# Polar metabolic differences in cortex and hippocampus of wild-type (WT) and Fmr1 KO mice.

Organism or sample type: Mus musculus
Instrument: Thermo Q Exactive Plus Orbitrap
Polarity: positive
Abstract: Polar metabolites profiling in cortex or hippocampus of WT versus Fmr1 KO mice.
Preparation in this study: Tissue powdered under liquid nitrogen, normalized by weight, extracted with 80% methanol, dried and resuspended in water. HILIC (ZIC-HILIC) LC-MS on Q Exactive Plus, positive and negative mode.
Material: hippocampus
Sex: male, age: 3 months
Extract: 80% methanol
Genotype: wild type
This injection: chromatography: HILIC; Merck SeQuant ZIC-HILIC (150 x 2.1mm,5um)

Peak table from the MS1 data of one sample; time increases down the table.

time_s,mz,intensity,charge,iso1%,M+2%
290,267.059,3.0e5,-,-,-
290,283.140,1.7e5,-,-,-
290,298.115,1.5e5,-,-,-
290,181.053,1.5e5,-,-,-
290,300.277,1.2e5,-,-,-
290,121.078,1.1e5,-,-,-
290,276.126,1.1e5,-,-,-
290,186.076,9.5e4,-,-,-
290,231.170,9.0e4,-,-,-
290,167.084,7.8e4,-,-,-
290,663.452,6.7e4,-,-,-
290,478.147,6.2e4,-,-,-
290,121.065,5.9e4,-,-,-
290,175.108,5.4e4,-,-,-
290,92.058,5.1e4,-,-,-
290,195.088,4.6e4,-,-,-
290,140.107,3.6e4,-,-,-
290,734.568,3.6e4,-,-,-
291,245.077,2.1e5,-,-,-
291,271.143,1.8e5,-,-,-
291,120.085,1.8e5,-,-,-
291,308.091,1.7e5,-,-,-
291,166.094,1.5e5,-,-,-
291,156.077,7.3e4,-,-,-
291,428.204,6.4e4,-,-,-
291,244.063,5.4e4,-,-,-
291,210.113,5.4e4,-,-,-
291,144.081,5.3e4,-,-,-
291,239.970,5.1e4,-,-,-
291,497.132,4.7e4,-,-,-
293,86.061,5.0e5,-,-,-
293,138.043,4.1e5,-,-,-
293,144.102,4.0e5,-,-,-
293,114.055,3.4e5,-,-,-
293,140.071,1.7e5,-,-,-
293,468.066,1.4e5,-,-,-
293,213.094,9.9e4,-,-,-
293,163.042,7.2e4,-,-,-
293,374.105,5.6e4,-,-,-
293,479.052,5.0e4,-,-,-
293,206.067,3.8e4,-,-,-
294,146.980,3.1e5,-,-,-
294,137.037,2.4e5,-,-,-
294,223.996,1.3e5,-,-,-
294,449.009,7.8e4,-,-,-
294,213.123,6.9e4,-,-,-
294,126.091,6.8e4,-,-,-
294,199.169,5.3e4,-,-,-
294,152.107,5.2e4,-,-,-
294,81.070,4.7e4,-,-,-
294,310.176,4.4e4,-,-,-
294,208.133,4.2e4,-,-,-
296,302.125,5.1e5,1,25,-
296,159.084,1.9e5,-,-,-
296,289.040,1.8e5,-,-,-
296,301.139,1.2e5,-,-,-
296,371.032,8.0e4,-,-,-
296,161.096,7.8e4,-,-,-
296,118.091,6.4e4,-,-,-
296,269.074,5.6e4,-,-,-
296,212.081,5.5e4,-,-,-
296,96.008,5.4e4,-,-,-
296,283.128,5.1e4,-,-,-
296,85.077,4.6e4,-,-,-
296,148.060,4.6e4,-,-,-
296,237.196,4.5e4,-,-,-
296,118.069,4.3e4,-,-,-
296,147.080,4.1e4,-,-,-
296,121.087,3.7e4,-,-,-
297,190.107,3.5e5,-,-,-
297,182.028,2.0e5,-,-,-
297,533.110,1.0e5,-,-,-
297,305.014,6.9e4,-,-,-
297,295.140,6.6e4,-,-,-
297,154.086,5.8e4,-,-,-
297,187.144,4.2e4,-,-,-
297,120.093,4.0e4,-,-,-
299,202.014,2.3e5,-,-,-
299,114.038,9.9e4,-,-,-
299,152.038,7.2e4,-,-,-
299,118.082,6.5e4,-,-,-
299,137.026,6.0e4,-,-,-
299,314.269,5.8e4,-,-,-
299,334.113,5.5e4,-,-,-
299,101.116,5.4e4,-,-,-
299,189.073,5.4e4,-,-,-
299,182.037,4.6e4,-,-,-
299,345.087,3.6e4,-,-,-
300,144.138,1.1e5,-,-,-
300,137.016,8.7e4,-,-,-
300,107.071,7.6e4,-,-,-
301,139.098,3.2e5,-,-,-
301,784.398,1.2e5,-,-,-
301,401.250,1.0e5,-,-,-
301,232.169,5.6e4,-,-,-
301,86.006,4.2e4,-,-,-
303,172.112,3.4e5,-,-,-
303,181.036,2.3e5,-,-,-
303,330.059,2.0e5,-,-,-
303,269.124,8.6e4,-,-,-
303,156.150,7.8e4,-,-,-
304,137.053,4.9e5,-,-,-
304,137.058,2.0e5,-,-,-
304,455.188,9.9e4,-,-,-
304,122.035,6.4e4,-,-,-
304,158.078,6.0e4,-,-,-
306,137.038,5.7e5,-,-,-
306,137.056,2.9e5,-,-,-
306,137.033,2.9e5,-,-,-
306,123.081,7.7e4,-,-,-
306,141.091,7.7e4,-,-,-
306,217.107,4.6e4,-,-,-
307,85.029,5.7e5,-,-,-
307,228.098,3.1e5,-,-,-
307,236.150,5.2e4,-,-,-
309,205.120,1.7e5,-,-,-
309,120.066,1.2e5,-,-,-
309,139.061,9.9e4,-,-,-
309,156.138,7.4e4,-,-,-
309,324.217,7.3e4,-,-,-
310,181.010,3.1e5,-,-,-
310,296.070,2.0e5,-,-,-
310,120.102,1.4e5,-,-,-
310,89.108,1.3e5,-,-,-
310,82.014,1.1e5,-,-,-
310,128.954,1.1e5,-,-,-
310,127.123,9.7e4,-,-,-
310,224.114,9.6e4,-,-,-
310,134.118,8.3e4,-,-,-
310,192.138,6.4e4,-,-,-
310,170.117,5.8e4,-,-,-
310,118.069,5.5e4,-,-,-
311,273.084,4.0e5,-,-,-
311,94.040,2.0e5,-,-,-
311,204.100,8.5e4,-,-,-
311,400.243,6.6e4,-,-,-
311,241.179,6.5e4,-,-,-
311,202.991,5.6e4,-,-,-
313,103.956,3.0e5,-,-,-
313,174.076,2.5e5,-,-,-
313,160.025,1.9e5,-,-,-
313,177.000,1.3e5,-,-,-
313,208.098,9.4e4,-,-,-
313,130.123,6.3e4,-,-,-
314,240.109,2.4e5,-,-,-
314,152.071,2.1e5,-,-,-
314,102.128,1.7e5,-,-,-
314,169.097,1.7e5,-,-,-
314,164.037,1.6e5,-,-,-
314,688.155,1.3e5,-,-,-
314,120.019,1.2e5,-,-,-
314,183.101,6.8e4,-,-,-
314,140.053,5.1e4,-,-,-
314,420.331,5.0e4,-,-,-
316,137.098,2.0e5,-,-,-
316,176.066,9.2e4,-,-,-
316,204.150,8.7e4,-,-,-
316,231.111,7.5e4,-,-,-
316,362.085,7.1e4,-,-,-
317,209.092,7.9e4,-,-,-
317,175.131,6.8e4,-,-,-
317,120.089,6.1e4,-,-,-
317,126.128,4.4e4,-,-,-
319,89.108,1.1e5,-,-,-
319,176.005,1.1e5,-,-,-
319,203.103,9.4e4,-,-,-
319,196.181,8.2e4,-,-,-
319,159.149,5.3e4,-,-,-
320,205.115,5.8e4,-,-,-
321,243.170,2.6e5,-,-,-
321,137.027,1.1e5,-,-,-
321,258.108,7.2e4,-,-,-
321,116.127,6.4e4,-,-,-
321,134.060,4.0e4,-,-,-
323,143.154,9.5e4,-,-,-
324,204.109,4.6e5,1,22,-
324,204.030,1.1e5,-,-,-
324,204.220,8.8e4,-,-,-
324,124.036,5.2e4,-,-,-
324,97.065,3.5e4,-,-,-
326,204.154,3.8e5,-,-,-
326,241.079,2.9e5,-,-,-
326,204.090,2.6e5,-,-,-
326,204.103,2.5e5,-,-,-
326,204.070,8.1e4,-,-,-
326,251.200,6.0e4,-,-,-
326,314.268,5.3e4,-,-,-
327,227.139,9.0e4,-,-,-
327,73.085,6.7e4,-,-,-
327,145.133,6.1e4,-,-,-
327,443.081,6.1e4,-,-,-
329,157.134,1.1e5,-,-,-
329,97.992,4.6e4,-,-,-
331,104.107,5.4e5,-,-,-
331,183.185,3.5e5,-,-,-
331,210.196,3.0e5,-,-,-
331,76.076,2.9e5,-,-,-
331,172.112,2.8e5,-,-,-
331,118.082,2.6e5,-,-,-
331,141.139,2.5e5,-,-,-
331,129.048,2.0e5,-,-,-
331,118.065,1.1e5,-,-,-
331,172.146,6.9e4,-,-,-
331,109.076,5.5e4,-,-,-
333,205.121,5.7e5,-,-,-
333,96.081,4.6e5,-,-,-
333,116.071,4.3e5,-,-,-
333,106.086,1.6e5,-,-,-
333,581.132,1.5e5,-,-,-
333,321.202,1.0e5,-,-,-
333,222.112,7.5e4,-,-,-
334,204.105,3.0e5,-,-,-
334,204.145,2.0e5,-,-,-
334,133.101,8.7e4,-,-,-
334,199.091,7.3e4,-,-,-
336,204.136,5.1e5,-,-,-
336,118.082,3.7e5,-,-,-
336,502.157,2.8e5,-,-,-
336,204.141,2.0e5,-,-,-
336,152.057,1.4e5,-,-,-
336,151.061,1.3e5,-,-,-
336,271.143,1.2e5,-,-,-
336,509.160,1.2e5,-,-,-
336,430.156,1.1e5,-,-,-
336,83.086,7.3e4,-,-,-
336,134.081,6.7e4,-,-,-
337,184.181,2.8e5,-,-,-
337,239.148,1.4e5,-,-,-
337,89.071,8.2e4,-,-,-
339,156.042,5.5e5,-,-,-
339,183.185,4.6e5,-,-,-
339,87.092,4.4e5,-,-,-
339,97.076,4.3e5,-,-,-
339,114.128,3.7e5,-,-,-
339,115.087,3.6e5,-,-,-
339,137.107,2.8e5,-,-,-
339,137.064,2.6e5,-,-,-
339,143.118,2.4e5,-,-,-
339,125.107,2.2e5,-,-,-
339,94.065,2.1e5,-,-,-
339,98.072,2.0e5,-,-,-
339,200.201,2.0e5,-,-,-
339,89.079,2.0e5,-,-,-
339,129.139,1.9e5,-,-,-
339,98.097,1.9e5,-,-,-
339,101.108,1.9e5,-,-,-
339,140.126,1.5e5,-,-,-
339,85.076,1.5e5,-,-,-
339,162.112,1.4e5,-,-,-
339,122.097,1.3e5,-,-,-
339,172.169,1.1e5,-,-,-
339,124.076,9.4e4,-,-,-
339,167.154,8.1e4,-,-,-
339,233.113,7.6e4,-,-,-
339,95.086,7.0e4,-,-,-
339,208.133,6.9e4,-,-,-
339,127.087,5.7e4,-,-,-
340,309.041,3.6e5,-,-,-
340,106.087,2.3e5,-,-,-
340,372.151,2.3e5,-,-,-
340,120.019,1.1e5,-,-,-
340,329.140,1.0e5,-,-,-
340,368.192,1.0e5,-,-,-
340,123.081,8.7e4,-,-,-
340,83.050,7.3e4,-,-,-
340,159.149,7.1e4,-,-,-
342,198.087,4.9e5,-,-,-
342,137.037,3.9e5,-,-,-
342,271.092,2.8e5,-,-,-
342,357.187,2.4e5,-,-,-
342,94.040,1.6e5,-,-,-
342,129.055,1.5e5,-,-,-
342,202.071,1.0e5,-,-,-
342,188.092,9.7e4,-,-,-
342,140.011,8.0e4,-,-,-
342,164.092,7.8e4,-,-,-
342,142.069,5.7e4,-,-,-
343,342.177,2.0e5,-,-,-
343,110.072,1.3e5,-,-,-
343,239.106,1.2e5,-,-,-
343,142.123,1.1e5,-,-,-
343,275.160,9.8e4,-,-,-
344,119.083,3.4e5,-,-,-
344,184.064,2.8e5,-,-,-
344,359.103,1.2e5,-,-,-
344,315.149,1.1e5,-,-,-
344,545.154,9.3e4,-,-,-
344,156.077,7.6e4,-,-,-
346,732.618,1.9e5,-,-,-
346,87.027,1.6e5,-,-,-
346,373.061,1.5e5,-,-,-
346,118.094,1.3e5,-,-,-
346,140.068,1.2e5,-,-,-
346,178.036,1.0e5,-,-,-
346,373.321,9.2e4,-,-,-
346,439.193,7.6e4,-,-,-
346,503.160,7.1e4,-,-,-
347,194.085,2.8e5,-,-,-
347,270.085,2.8e5,-,-,-
347,269.073,1.4e5,-,-,-
347,327.141,1.2e5,-,-,-
347,443.152,9.8e4,-,-,-
347,393.168,7.3e4,-,-,-
349,889.246,3.5e5,-,-,-
349,137.030,2.9e5,-,-,-
349,175.071,2.5e5,-,-,-
349,184.081,2.1e5,-,-,-
349,235.165,1.4e5,-,-,-
349,127.073,1.3e5,-,-,-
349,118.044,8.2e4,-,-,-
349,240.142,7.9e4,-,-,-
349,288.191,5.8e4,-,-,-
350,778.030,2.8e5,-,-,-
350,151.057,7.9e4,-,-,-
350,222.112,7.0e4,-,-,-
352,102.055,3.5e5,-,-,-
352,889.178,3.3e5,-,-,-
352,479.149,1.9e5,-,-,-
352,212.087,9.8e4,-,-,-
352,691.860,9.6e4,-,-,-
352,292.066,8.7e4,-,-,-
352,137.066,6.4e4,-,-,-
353,258.108,2.3e5,-,-,-
353,957.574,2.3e5,-,-,-
353,830.365,2.2e5,-,-,-
353,957.727,1.9e5,-,-,-
353,137.059,1.5e5,-,-,-
353,957.882,1.5e5,-,-,-
353,889.389,1.5e5,-,-,-
353,214.099,1.3e5,-,-,-
353,143.082,1.1e5,-,-,-
354,146.060,4.5e5,-,-,-
354,778.156,3.6e5,-,-,-
354,126.066,3.2e5,-,-,-
354,118.065,3.0e5,-,-,-
354,732.442,2.6e5,-,-,-
354,313.051,2.0e5,-,-,-
354,147.076,1.9e5,-,-,-
354,889.033,1.8e5,-,-,-
354,132.081,1.7e5,-,-,-
354,159.149,6.1e4,-,-,-
354,215.094,6.1e4,-,-,-
356,778.407,4.9e5,-,-,-
356,159.092,2.3e5,-,-,-
356,144.081,2.1e5,-,-,-
356,170.060,9.8e4,-,-,-
356,270.073,9.1e4,-,-,-
356,212.105,8.9e4,-,-,-
356,101.071,7.1e4,-,-,-
357,129.066,3.9e5,-,-,-
357,777.905,1.9e5,-,-,-
357,234.145,1.9e5,-,-,-
357,732.795,1.8e5,-,-,-
357,889.463,1.7e5,-,-,-
357,691.917,1.6e5,-,-,-
357,535.158,8.7e4,-,-,-
357,240.142,8.1e4,-,-,-
357,284.160,6.2e4,-,-,-
357,212.072,5.1e4,-,-,-
359,830.099,4.6e5,-,-,-
359,171.076,3.6e5,-,-,-
359,732.500,3.4e5,-,-,-
359,778.281,3.3e5,-,-,-
359,732.736,2.9e5,-,-,-
359,778.532,1.8e5,-,-,-
359,732.678,1.8e5,-,-,-
359,227.079,1.7e5,-,-,-
359,957.804,1.2e5,-,-,-
359,249.061,9.8e4,-,-,-
359,113.060,6.4e4,-,-,-
360,146.980,5.7e5,-,-,-
360,889.248,2.9e5,-,-,-
360,156.065,2.5e5,-,-,-
360,889.105,2.3e5,-,-,-
360,777.968,1.9e5,-,-,-
360,889.535,1.8e5,-,-,-
360,138.060,1.5e5,-,-,-
360,286.958,1.1e5,-,-,-
360,277.199,7.8e4,-,-,-
360,227.043,7.7e4,-,-,-
360,339.264,6.4e4,-,-,-
360,286.237,5.1e4,-,-,-
362,211.069,5.5e5,-,-,-
362,889.319,4.1e5,-,-,-
362,534.155,4.0e5,-,-,-
362,778.094,3.5e5,2,65,-
362,691.805,1.3e5,-,-,-
363,829.832,3.1e5,3,137,-
363,179.048,2.6e5,-,-,-
363,367.143,2.1e5,-,-,-
363,957.498,1.8e5,-,-,-
363,655.501,1.2e5,-,-,-
363,205.082,7.5e4,-,-,-
363,72.045,6.5e4,-,-,-
365,829.966,5.5e5,-,-,-
365,778.343,3.9e5,-,-,-
365,104.107,2.5e5,-,-,-
365,889.392,2.3e5,-,-,-
365,830.300,2.0e5,-,-,-
365,888.962,1.5e5,-,-,-
